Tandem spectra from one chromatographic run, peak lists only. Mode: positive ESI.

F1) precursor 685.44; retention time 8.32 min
113.75(1514) 128.76(1514) 158.97(1395) 218.10(1543) 227.32(1661) 320.89(1395) 371.17(1395) 420.23(1425) 482.96(1395) 504.57(1335) 618.35(1395) 636.50(1335) 640.74(1365) 651.43(1781) 664.74(1840) 682.55(1395) 683.53(1335) 685.44(10000)

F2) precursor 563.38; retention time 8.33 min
91.06(2559) 134.53(2617) 158.96(7500) 191.16(2617) 226.95(10000) 230.93(2500) 237.11(2559) 247.92(2559) 288.92(2500) 294.95(2617) 310.92(2559) 334.85(2441) 347.27(2559) 560.38(2500) 561.33(2791) 561.39(4651) 563.36(3604) 563.41(2500)

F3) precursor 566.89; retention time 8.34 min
67.34(1943) 72.17(1484) 106.53(1555) 113.68(1802) 137.13(1449) 158.97(10000) 162.94(1414) 184.89(1555) 226.95(7422) 227.96(1661) 331.20(1449) 344.85(1661) 450.38(1414) 534.85(2333) 546.38(1484) 554.65(1414) 563.39(1484) 564.39(1661)

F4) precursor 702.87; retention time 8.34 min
102.60(2126) 122.65(1495) 158.96(9800) 220.10(1495) 226.95(10000) 252.87(1661) 299.93(1495) 359.20(1495) 359.28(1561) 362.92(3354) 386.29(1528) 571.49(1495) 590.85(1495) 633.32(1594) 669.42(1794) 682.80(1827) 687.21(1760) 700.47(3123)

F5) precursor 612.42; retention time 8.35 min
160.36(2097) 175.11(2473) 178.10(2419) 226.94(2097) 240.92(3010) 285.00(2366) 301.21(2527) 549.84(2312) 568.87(3010) 573.32(2634) 590.00(2634) 590.19(2205) 609.38(2473) 609.43(2205) 609.75(2742) 612.04(3279) 612.42(10000) 612.56(2258)

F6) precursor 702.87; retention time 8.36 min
90.98(2747) 142.49(1593) 158.97(3728) 195.34(1593) 210.11(1694) 220.55(1559) 226.95(10000) 262.91(1864) 362.93(2068) 387.19(1694) 403.21(1559) 529.45(1763) 591.38(1526) 645.48(1627) 656.72(1729) 674.52(1593) 702.51(1831) 702.93(1661)

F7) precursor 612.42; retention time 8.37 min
147.11(1543) 180.08(1512) 254.56(1327) 279.11(1759) 288.16(1357) 301.22(1605) 384.89(1482) 389.24(2253) 443.33(1357) 452.35(1357) 495.96(1327) 552.36(1636) 573.33(1327) 587.73(1605) 608.90(1389) 610.32(1790) 610.42(1512) 612.42(10000)

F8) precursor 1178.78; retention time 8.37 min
132.86(2040) 153.05(1720) 158.96(2600) 185.98(2321) 226.95(10000) 230.56(1880) 301.22(3760) 362.93(2881) 369.20(1801) 391.27(2080) 394.36(1920) 430.93(1880) 494.22(2321) 512.34(1720) 517.46(1920) 597.54(2440) 634.88(1801) 795.55(1960)

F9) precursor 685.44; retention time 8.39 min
153.06(296) 191.08(302) 277.13(280) 301.14(280) 341.26(372) 386.15(275) 414.57(361) 428.31(296) 453.26(307) 682.46(280) 682.77(280) 683.45(302) 683.46(350) 683.58(296) 685.43(10000) 685.52(534) 685.55(356) 685.63(307)

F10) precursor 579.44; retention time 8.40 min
92.46(2284) 122.03(2284) 149.04(2234) 193.09(2081) 205.12(2793) 207.13(2385) 264.17(2842) 301.21(10000) 301.25(2488) 302.22(4060) 308.91(2133) 339.19(2133) 445.34(2742) 477.34(2284) 555.41(2133) 576.91(2234) 577.11(3147) 577.39(2944)

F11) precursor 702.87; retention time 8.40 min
122.49(1754) 158.96(4614) 195.11(1538) 226.95(10000) 258.14(1570) 267.04(1508) 303.61(1815) 308.11(1508) 362.92(1508) 371.19(1938) 546.36(1477) 552.34(1538) 591.38(2585) 641.48(1570) 641.61(1938) 671.45(1477) 699.97(1724) 702.55(1508)

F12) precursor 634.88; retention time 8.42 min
90.98(1646) 123.04(1484) 158.96(2355) 160.97(1742) 225.71(1516) 226.95(10000) 235.14(1451) 263.09(1420) 265.15(1871) 343.15(1581) 387.22(1451) 490.29(1710) 571.53(1710) 600.34(1516) 631.38(1710) 631.53(1871) 634.76(1451) 635.17(1742)

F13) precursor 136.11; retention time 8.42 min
73.22(3923) 96.85(3462) 106.07(6694) 106.59(3000) 106.80(3000) 107.07(2922) 107.24(2230) 107.27(692) 107.94(1154) 120.07(3308) 120.08(3999) 121.09(10000) 122.09(3616) 136.11(3384)

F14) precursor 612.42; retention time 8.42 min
50.89(1285) 107.99(1442) 117.09(1379) 132.98(1630) 133.08(1317) 162.95(1348) 275.16(1317) 329.77(1379) 403.28(1630) 419.00(1661) 445.38(1912) 452.81(1411) 609.43(1473) 609.74(1536) 609.93(1536) 610.40(1630) 610.71(1630) 612.41(10000)

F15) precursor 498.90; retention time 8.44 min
113.10(2222) 123.12(2407) 146.93(3271) 158.96(6978) 160.92(2593) 226.95(10000) 230.93(2778) 302.26(2037) 317.20(2098) 323.06(1852) 371.15(2469) 385.18(2037) 391.21(2839) 432.22(1914) 464.25(3147) 496.32(2715) 496.81(1914) 497.36(2964)

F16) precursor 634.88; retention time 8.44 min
72.87(2739) 135.00(2158) 149.66(1992) 158.96(9751) 165.03(2117) 226.95(10000) 233.15(2158) 301.21(2532) 315.13(2283) 371.24(1951) 391.08(2200) 462.45(2200) 495.33(2158) 569.44(2366) 609.40(1951) 613.36(2324) 631.51(1909) 634.91(3196)

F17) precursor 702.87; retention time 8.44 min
58.28(1624) 90.98(1256) 96.77(1335) 117.20(1466) 133.60(1230) 158.97(4580) 226.95(10000) 294.94(1256) 319.21(1204) 334.09(1335) 362.93(3167) 366.90(1309) 437.19(1309) 460.36(1335) 471.82(1361) 677.80(1466) 681.94(1361) 699.48(1283)

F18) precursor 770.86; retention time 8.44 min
90.98(923) 91.98(995) 122.10(923) 158.97(4441) 158.99(941) 163.07(941) 226.95(10000) 227.95(1083) 294.94(1155) 362.93(3145) 430.92(1812) 437.17(1243) 638.50(923) 740.17(923) 763.97(995) 767.63(1226) 767.67(1261) 770.52(1066)

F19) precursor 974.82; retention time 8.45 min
85.46(4075) 96.29(3643) 158.97(3333) 216.93(2654) 226.95(10000) 265.98(3518) 294.94(2839) 362.93(5928) 366.89(3210) 430.91(7158) 456.48(2964) 498.90(4136) 587.07(2964) 693.76(3025) 705.51(2715) 833.55(2964) 864.74(2839) 972.22(2964)

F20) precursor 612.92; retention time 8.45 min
261.15(3461) 264.51(2756) 301.06(3012) 305.16(2821) 329.24(3461) 336.07(2756) 375.27(2756) 385.42(3655) 411.28(3333) 445.30(2949) 479.30(3205) 510.32(3205) 541.48(3077) 601.11(3589) 608.01(2821) 610.09(2949) 611.41(3399) 612.92(10000)

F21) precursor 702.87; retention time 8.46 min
63.08(1180) 79.94(1277) 85.72(1205) 124.62(1373) 158.96(6748) 159.98(1277) 226.89(1373) 226.95(10000) 228.96(1301) 274.17(1277) 291.23(1205) 294.94(2482) 395.26(1180) 443.82(1229) 695.63(1133) 699.46(1566) 700.00(1108) 700.54(1445)

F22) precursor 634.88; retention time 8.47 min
116.63(1637) 133.20(1818) 138.61(2073) 158.96(7090) 226.95(10000) 227.96(2181) 298.92(2218) 309.30(1564) 366.91(1746) 368.95(1490) 403.24(2036) 407.63(1891) 430.37(1818) 497.37(2000) 510.33(1564) 602.83(1672) 632.53(1527) 633.19(1527)

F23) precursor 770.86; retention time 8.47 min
47.49(1031) 62.79(1404) 73.77(1338) 107.95(1009) 158.96(5635) 169.69(1162) 226.95(10000) 227.95(1514) 268.28(1140) 294.93(1514) 295.94(1118) 321.20(1162) 362.93(1996) 418.79(1688) 420.30(1053) 422.83(1118) 729.25(1206) 764.53(1096)

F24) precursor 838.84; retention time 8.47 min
82.01(1086) 114.09(1042) 132.99(1064) 135.00(1153) 158.96(4480) 226.95(10000) 294.94(1064) 330.90(998) 362.93(3748) 371.17(1086) 371.90(1309) 390.94(1020) 565.30(1108) 683.71(1086) 691.74(1020) 707.47(1064) 769.43(1108) 771.52(1042)

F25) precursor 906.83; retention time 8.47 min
98.98(1283) 158.96(1832) 196.28(1335) 220.52(1256) 226.95(10000) 227.95(2068) 243.10(1230) 270.15(1466) 294.93(2356) 305.04(1283) 308.13(1439) 362.93(5474) 430.91(3848) 568.41(1309) 670.76(1230) 706.75(1283) 721.96(1335) 827.09(1335)

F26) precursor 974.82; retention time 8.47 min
71.99(1652) 81.26(1652) 93.63(1591) 98.03(1682) 158.97(4312) 167.16(1621) 196.40(1774) 226.95(10000) 294.93(2385) 301.20(2141) 362.93(6484) 421.32(1560) 430.92(4985) 459.50(1499) 618.82(1376) 703.89(1437) 760.37(1376) 905.06(1437)

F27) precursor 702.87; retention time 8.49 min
75.48(1306) 79.26(1472) 110.29(1500) 117.09(1888) 132.10(1444) 144.83(1472) 154.08(1306) 158.93(1833) 158.96(6333) 226.95(10000) 235.12(1333) 279.05(1417) 334.85(1555) 362.92(1973) 592.84(2361) 649.39(1528) 673.13(1500) 700.46(1973)

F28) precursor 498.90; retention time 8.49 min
90.98(3750) 158.96(10000) 160.97(2500) 187.65(2500) 213.01(2563) 226.95(5874) 227.95(2812) 239.12(2625) 252.87(2500) 284.02(2500) 293.02(2625) 299.91(2375) 321.12(3188) 322.87(2375) 344.85(2749) 439.29(2625) 479.38(3062) 496.82(3188)

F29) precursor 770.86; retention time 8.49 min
108.50(938) 158.96(3418) 159.12(938) 225.10(875) 226.95(10000) 227.95(1113) 230.95(875) 239.13(795) 241.16(779) 264.20(954) 294.94(1160) 335.19(795) 362.92(1351) 430.91(1781) 670.61(779) 748.38(891) 768.76(763) 769.17(826)

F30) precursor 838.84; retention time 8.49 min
67.10(1687) 118.44(1656) 135.00(1625) 158.96(7314) 173.08(1594) 191.03(1531) 226.95(10000) 227.96(1594) 294.94(1781) 316.16(1969) 362.92(4094) 430.91(5127) 567.44(1625) 577.80(1625) 584.52(1937) 631.74(2031) 724.84(1907) 838.74(1750)

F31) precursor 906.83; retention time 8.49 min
46.06(1348) 115.71(1177) 146.40(1078) 158.96(2671) 176.97(2009) 226.95(10000) 227.96(1299) 228.95(1054) 233.12(1078) 235.10(1103) 294.94(1912) 295.93(1152) 302.54(1201) 362.93(4314) 375.32(1299) 420.87(1495) 430.91(2181) 498.90(1495)

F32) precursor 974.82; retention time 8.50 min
72.94(1337) 100.44(1615) 157.70(1282) 158.97(2145) 168.70(1671) 174.95(1365) 219.40(1532) 226.95(10000) 226.99(1895) 296.88(1532) 362.93(3928) 363.93(1449) 387.22(1309) 430.91(4207) 513.47(1476) 635.29(1532) 756.77(1923) 774.75(1421)

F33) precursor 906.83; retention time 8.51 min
57.31(1761) 78.05(1071) 158.97(2333) 159.97(1929) 223.09(1357) 226.95(10000) 227.95(1500) 231.94(1166) 243.58(1095) 294.93(1714) 301.20(1285) 312.31(1119) 362.93(3999) 363.95(1143) 430.92(3882) 540.76(1143) 610.53(1119) 903.12(1095)

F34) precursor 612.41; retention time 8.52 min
118.00(4321) 135.01(6017) 138.09(5170) 173.02(4321) 226.96(8816) 269.00(3729) 434.86(3983) 486.90(5084) 507.41(4154) 544.35(4154) 545.46(3983) 568.47(3729) 587.06(4492) 608.86(5425) 609.36(5425) 609.43(5170) 610.63(4321) 612.41(10000)

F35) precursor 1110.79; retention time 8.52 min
184.91(3000) 226.95(10000) 294.95(2285) 301.22(2380) 362.94(2810) 397.07(2571) 407.00(2142) 430.91(4619) 431.93(2142) 448.30(2142) 489.26(2190) 498.88(3857) 600.80(2285) 634.86(3428) 681.81(2856) 702.87(2905) 705.93(2856) 860.42(2761)

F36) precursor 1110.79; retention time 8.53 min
73.89(2073) 78.67(2155) 122.99(1830) 158.96(1870) 226.95(10000) 226.99(1870) 362.92(4106) 430.92(4836) 438.19(2114) 441.24(1830) 475.26(1910) 498.90(2317) 501.50(1992) 507.14(2683) 566.88(1910) 848.86(2073) 850.27(2073) 903.09(1951)

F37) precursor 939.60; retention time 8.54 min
83.97(1810) 158.97(2058) 219.18(2386) 226.95(5801) 253.01(1975) 277.15(2058) 279.10(1893) 362.93(3579) 366.91(2715) 371.16(1893) 420.84(1810) 430.90(3086) 464.90(1852) 606.82(2346) 625.55(1934) 679.28(2222) 939.60(10000) 939.79(2181)

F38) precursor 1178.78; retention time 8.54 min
103.92(2000) 148.95(1447) 226.95(10000) 227.96(1477) 294.96(1538) 296.95(1447) 334.15(1384) 362.93(1724) 403.07(1354) 488.89(1415) 498.90(2585) 556.81(1354) 634.87(1846) 675.43(1384) 695.51(1354) 716.78(1415) 792.68(1631) 853.73(1415)

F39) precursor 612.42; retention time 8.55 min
95.08(3489) 121.07(3489) 132.99(3960) 156.94(2886) 176.05(2886) 195.09(2751) 220.14(2954) 222.08(3423) 226.95(3289) 263.23(3354) 271.00(3020) 359.22(3423) 361.26(3354) 366.90(2886) 528.45(2886) 547.87(2820) 610.07(3354) 612.41(10000)

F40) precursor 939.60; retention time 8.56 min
158.96(3633) 222.90(1835) 226.95(5732) 277.14(1760) 294.93(1798) 320.87(1686) 338.90(2209) 427.18(2023) 430.93(1760) 459.45(1686) 552.78(1985) 556.86(1985) 631.41(1947) 658.02(1985) 849.79(1686) 937.74(2959) 939.59(10000) 939.71(2810)

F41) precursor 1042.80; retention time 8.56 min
66.73(2129) 86.62(2249) 99.82(2129) 106.95(2450) 155.33(2129) 158.96(4858) 215.08(2048) 226.95(10000) 227.00(2089) 230.87(2490) 317.19(2008) 362.92(7070) 430.91(8555) 498.93(2169) 566.88(1927) 685.47(2610) 685.52(1968) 701.62(2450)

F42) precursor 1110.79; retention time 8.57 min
95.98(1802) 200.94(1875) 226.95(10000) 234.97(1617) 268.97(1729) 362.92(4119) 363.93(1912) 430.91(3125) 445.39(1838) 498.90(3860) 566.88(2169) 568.81(1654) 618.40(1654) 643.26(1765) 683.81(1654) 770.86(1875) 785.27(1617) 848.27(1654)

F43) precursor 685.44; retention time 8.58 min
158.97(1182) 189.08(878) 214.12(782) 226.95(1614) 317.16(782) 604.34(1006) 610.74(958) 625.54(927) 649.99(815) 662.75(782) 683.41(799) 683.47(1294) 683.64(958) 685.27(782) 685.43(10000) 685.52(1326) 685.54(1198) 685.60(782)

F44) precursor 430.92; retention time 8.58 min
53.11(2805) 153.09(3477) 158.96(8169) 160.45(1769) 226.96(1951) 243.07(2195) 252.91(2500) 261.15(2256) 279.15(3293) 319.16(1708) 330.24(3171) 371.29(3416) 375.25(2500) 387.24(1708) 428.33(2012) 429.29(2256) 431.25(3293) 431.30(10000)

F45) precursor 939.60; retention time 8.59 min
77.54(1837) 116.55(1877) 200.95(2000) 226.95(6655) 277.17(1877) 336.87(1877) 372.95(2041) 399.18(1837) 419.26(1796) 421.04(2532) 453.15(1837) 523.11(2000) 634.88(1877) 709.46(2163) 746.58(1919) 853.59(1837) 937.61(2571) 939.60(10000)

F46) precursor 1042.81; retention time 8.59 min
87.51(1392) 90.98(1221) 147.10(1421) 176.42(1250) 226.95(10000) 227.95(2273) 249.11(1221) 362.93(2245) 365.77(1250) 382.19(1250) 430.92(4573) 488.84(1477) 498.90(2102) 566.88(2585) 731.96(1392) 770.82(1250) 940.98(1307) 1013.63(1477)

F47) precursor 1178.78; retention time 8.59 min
158.96(3413) 158.99(2169) 206.99(2208) 226.95(10000) 228.95(1887) 311.06(2410) 362.92(3655) 455.16(1807) 521.36(2249) 566.86(3093) 567.89(1927) 619.53(1807) 702.88(2249) 744.83(2329) 764.19(2008) 815.70(2369) 838.87(1847) 864.70(2089)

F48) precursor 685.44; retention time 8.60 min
96.92(1044) 128.95(884) 158.96(1004) 167.10(884) 277.10(884) 281.92(864) 347.78(1004) 362.28(1064) 384.17(903) 385.23(884) 484.25(864) 508.14(944) 556.84(1104) 605.03(864) 662.78(884) 666.20(964) 683.57(944) 685.44(10000)

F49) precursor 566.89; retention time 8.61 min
88.04(1307) 90.98(2888) 109.07(1398) 122.49(1732) 158.97(10000) 226.95(8389) 227.95(1732) 230.93(1277) 277.16(1307) 295.19(1459) 344.86(1338) 354.90(1307) 362.92(1489) 379.24(1307) 502.77(1489) 525.32(1459) 542.21(1398) 565.38(1550)

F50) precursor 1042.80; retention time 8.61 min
158.96(7739) 204.15(2081) 226.95(10000) 228.98(2217) 294.95(2534) 297.37(2217) 311.19(1991) 362.92(5024) 363.93(2262) 365.94(2126) 377.69(2399) 381.30(2036) 410.84(2671) 430.92(7285) 437.17(2081) 477.61(2172) 566.89(2262) 686.44(2354)

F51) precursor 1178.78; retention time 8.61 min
159.97(4365) 162.59(4524) 185.56(5078) 226.95(10000) 227.96(4524) 318.34(4126) 362.93(4841) 382.18(4443) 430.91(6191) 430.97(5000) 451.13(4126) 498.90(5078) 566.92(3967) 634.87(4285) 643.89(4207) 702.86(5239) 725.87(4048) 877.20(4048)

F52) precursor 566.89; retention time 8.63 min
109.28(1279) 117.73(1190) 149.13(1250) 158.96(4434) 180.95(1071) 181.12(1101) 226.95(10000) 270.91(1279) 298.35(1577) 370.87(1250) 377.17(1339) 400.26(1131) 439.13(1101) 515.84(1339) 534.34(1101) 543.67(1488) 563.35(1637) 563.38(1755)

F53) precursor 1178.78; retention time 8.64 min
189.09(1877) 203.00(2367) 226.95(10000) 294.94(3389) 362.93(6899) 380.19(1796) 423.10(2163) 430.89(1755) 437.19(2123) 517.41(1919) 519.40(2205) 566.90(3428) 665.76(2163) 699.61(1796) 770.44(2123) 770.85(2490) 1061.00(2081) 1110.73(1919)

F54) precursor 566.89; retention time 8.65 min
80.17(1632) 119.01(1755) 126.97(1959) 135.72(1837) 137.13(1674) 158.96(10000) 159.97(1632) 213.32(1796) 226.95(7920) 227.95(3225) 263.19(1632) 305.32(2163) 320.90(2000) 342.26(1714) 398.21(2000) 431.28(1714) 537.32(1796) 564.39(2979)

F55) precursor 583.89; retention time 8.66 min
152.15(3021) 160.96(3021) 173.98(3452) 174.94(3739) 177.11(3597) 178.01(2948) 222.92(3021) 226.96(4602) 242.93(2948) 335.15(2948) 335.23(3813) 390.22(3093) 528.64(3021) 547.38(2948) 561.70(4100) 581.35(4029) 582.37(10000) 583.91(3597)

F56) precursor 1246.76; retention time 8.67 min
68.88(1660) 108.73(1660) 158.96(1925) 176.04(1622) 226.95(10000) 362.92(1812) 417.25(1925) 430.91(3774) 431.91(1849) 495.85(1962) 566.88(1698) 587.53(1812) 745.58(1660) 770.90(1962) 846.10(2452) 959.19(1660) 971.68(1698) 1122.87(1698)

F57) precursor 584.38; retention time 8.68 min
68.68(2471) 158.96(3293) 158.98(2764) 226.95(2646) 228.95(2412) 251.12(3411) 254.77(2471) 264.92(2471) 266.78(3059) 302.22(2764) 303.16(2646) 352.83(2646) 398.70(2412) 438.80(2354) 467.36(2705) 561.35(2764) 582.37(3176) 584.38(10000)

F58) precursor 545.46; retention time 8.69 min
77.06(3708) 113.06(3708) 135.00(10000) 140.96(3306) 178.98(3386) 184.88(6372) 236.10(3225) 273.06(4114) 293.14(3547) 294.18(3306) 452.84(3467) 459.44(3872) 479.29(3708) 501.23(3953) 510.33(3467) 523.01(3953) 543.29(3467) 543.52(5483)

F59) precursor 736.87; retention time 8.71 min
120.29(3809) 128.70(3945) 158.96(5034) 158.99(3062) 191.17(3469) 226.95(10000) 264.93(3401) 266.87(3130) 267.50(3062) 362.92(2993) 381.29(9658) 382.34(2993) 549.33(3469) 607.48(3062) 627.42(3606) 703.94(3606) 717.48(3469) 736.50(3809)

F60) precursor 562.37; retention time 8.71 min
106.95(2798) 158.96(10000) 179.14(3496) 187.85(3777) 226.95(8462) 244.88(3286) 321.11(3008) 391.20(2937) 431.25(3076) 473.36(3916) 496.33(3218) 503.37(3428) 528.80(3008) 559.31(2937) 559.46(5596) 560.52(3567) 562.37(5244) 562.41(3987)

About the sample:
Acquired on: maXis
This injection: run type: blank
Study: ICBG Stuffs Upload
